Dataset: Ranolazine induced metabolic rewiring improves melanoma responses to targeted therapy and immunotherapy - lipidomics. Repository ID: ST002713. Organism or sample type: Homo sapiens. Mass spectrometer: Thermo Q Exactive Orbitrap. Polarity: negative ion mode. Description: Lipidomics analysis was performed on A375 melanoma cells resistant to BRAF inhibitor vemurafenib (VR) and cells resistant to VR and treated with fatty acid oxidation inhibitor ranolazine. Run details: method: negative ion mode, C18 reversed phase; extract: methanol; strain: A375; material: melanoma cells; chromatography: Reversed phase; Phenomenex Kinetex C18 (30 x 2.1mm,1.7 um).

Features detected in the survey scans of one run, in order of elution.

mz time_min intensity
164.082 0.83 4.7e4
178.858 0.83 1.9e4
155.082 0.83 1.8e4
219.007 0.83 1.7e4
182.856 0.83 1.2e4
361.243 0.83 1.2e4
132.922 0.83 1.2e4
313.130 0.83 1.0e4
359.172 0.83 9.9e3
271.155 0.83 9.4e3
198.077 0.83 9.3e3
209.849 0.83 9.0e3
303.145 0.83 8.7e3
149.071 0.84 4.6e4
127.086 0.84 3.3e4
202.098 0.84 1.3e4
373.130 0.84 1.1e4
166.050 0.84 8.4e3
131.035 0.84 6.9e3
144.066 0.84 2.2e4
196.894 0.84 1.8e4
179.859 0.84 1.6e4
190.985 0.84 1.5e4
390.294 0.85 2.4e4
158.081 0.85 1.4e4
196.109 0.85 1.1e4
210.124 0.85 9.7e3
456.847 0.85 8.2e3
141.021 0.85 8.1e3
163.087 0.85 2.7e4
180.077 0.85 9.6e3
421.865 0.85 8.6e3
209.093 0.85 8.2e3
343.139 0.86 8.1e3
297.280 0.86 7.8e3
150.889 0.87 1.3e4
202.029 0.87 1.3e4
286.166 0.87 8.1e3
189.077 0.87 7.8e3
209.082 0.87 6.9e3
181.946 0.87 2.7e4
228.168 0.87 6.4e3
233.103 0.87 5.9e3
132.899 0.88 1.9e4
221.082 0.88 9.5e3
210.848 0.88 8.1e3
146.968 0.88 6.9e3
180.855 0.88 6.1e3
143.107 0.89 9.7e4
417.060 0.89 1.7e4
257.151 0.89 9.4e3
275.017 0.89 6.7e3
389.219 0.89 6.1e3
176.858 0.89 1.4e4
417.243 0.89 1.3e4
337.236 0.89 1.0e4
593.123 0.89 9.2e3
318.980 0.90 4.9e4
182.861 0.90 1.2e4
162.939 0.90 7.8e3
251.129 0.90 7.4e3
362.970 0.91 1.7e4
156.102 0.91 7.8e3
216.998 0.91 1.1e4
171.113 0.91 9.9e3
187.061 0.91 9.2e3
307.081 0.91 5.7e3
267.124 0.91 5.5e3
305.161 0.92 6.5e3
433.150 0.93 1.8e4
134.896 0.93 1.1e4
218.999 0.93 9.7e3
403.197 0.93 9.0e3
286.166 0.93 8.0e3
255.247 0.93 1.2e4
283.167 0.93 9.4e3
237.974 0.93 9.1e3
189.030 0.93 6.0e3
417.062 0.94 1.2e4
212.849 0.94 1.1e4
180.077 0.94 9.6e3
171.077 0.94 8.7e3
289.166 0.94 6.5e3
287.994 0.94 6.4e3
140.082 0.94 5.9e3
333.156 0.95 8.0e3
232.061 0.95 7.9e3
165.018 0.95 6.8e3
142.086 0.95 6.5e3
317.197 0.95 5.7e3
199.108 0.95 5.3e3
180.102 0.96 6.8e3
357.135 0.97 4.4e4
257.151 0.97 7.5e3
196.097 0.97 6.9e3
169.061 0.97 8.0e3
281.176 0.97 6.2e3
235.978 0.98 3.7e4
208.950 0.98 1.4e4
236.948 0.98 6.7e3
267.124 0.98 6.4e3
154.927 0.98 5.8e3
177.066 0.98 5.8e3
148.076 0.99 8.0e3
299.027 0.99 7.9e3
154.098 0.99 7.7e3
188.129 0.99 7.3e3
226.145 0.99 6.2e3
206.850 0.99 6.1e3
246.981 0.99 5.3e3
140.034 1.00 6.3e3
142.086 1.01 6.5e3
364.961 1.01 5.7e3
130.058 1.01 8.6e3
311.296 1.02 7.7e3
255.247 1.03 1.4e4
489.177 1.03 9.2e3
228.160 1.03 7.6e3
303.145 1.03 7.1e3
231.978 1.03 6.0e3
161.045 1.04 8.1e3
251.060 1.04 5.4e3
277.145 1.05 6.3e3
226.145 1.05 5.6e3
283.281 1.05 5.6e3
240.968 1.06 1.3e4
176.960 1.06 6.8e3
251.165 1.06 6.1e3
166.050 1.07 8.6e3
373.223 1.07 7.3e3
399.239 1.07 7.0e3
305.023 1.07 6.7e3
157.061 1.07 6.2e3
156.102 1.07 5.6e3
206.850 1.08 5.6e3
369.192 1.09 6.2e3
342.229 1.09 1.2e4
221.958 1.09 7.8e3
255.222 1.10 1.3e4
221.067 1.10 1.0e4
447.224 1.10 6.2e3
236.977 1.11 4.5e4
239.067 1.11 1.2e4
475.255 1.11 6.0e3
202.029 1.11 1.0e4
297.280 1.11 7.9e3
385.187 1.11 7.0e3
248.973 1.11 6.2e3
299.223 1.11 5.6e3
299.114 1.12 6.1e3
165.091 1.12 6.0e3
175.962 1.12 5.7e3
180.102 1.13 6.4e3
198.077 1.13 5.3e3
171.077 1.13 5.3e3
299.044 1.13 7.9e3
317.197 1.13 6.9e3
459.224 1.13 6.8e3
268.942 1.13 6.0e3
221.154 1.14 6.7e3
319.177 1.14 4.6e3
344.244 1.15 1.1e4
161.035 1.15 7.0e3
189.030 1.15 5.7e3
177.967 1.15 1.4e4
144.110 1.15 1.2e4
405.213 1.15 6.0e3
267.160 1.16 7.0e3
192.102 1.16 5.8e3
216.853 1.17 2.4e4
429.080 1.17 9.3e3
459.260 1.17 7.5e3
251.165 1.17 7.2e3
389.218 1.17 7.0e3
165.018 1.17 6.2e3
139.050 1.17 5.0e3
223.134 1.17 1.5e4
361.224 1.17 1.2e4
289.087 1.17 9.4e3
394.976 1.17 5.5e3
212.979 1.17 5.5e3
228.168 1.18 9.4e3
127.050 1.18 6.3e3
289.166 1.18 5.9e3
255.251 1.18 5.4e3
137.035 1.20 7.4e3
271.941 1.20 6.9e3
207.102 1.20 6.5e3
301.202 1.20 1.0e4
343.140 1.20 7.3e3
255.222 1.21 1.3e4
216.998 1.21 1.0e4
303.182 1.21 6.9e3
259.022 1.21 6.0e3
243.088 1.22 8.7e3
387.166 1.22 7.4e3
217.854 1.22 6.8e3
385.223 1.22 5.7e3
311.150 1.22 5.6e3
158.892 1.23 7.1e3
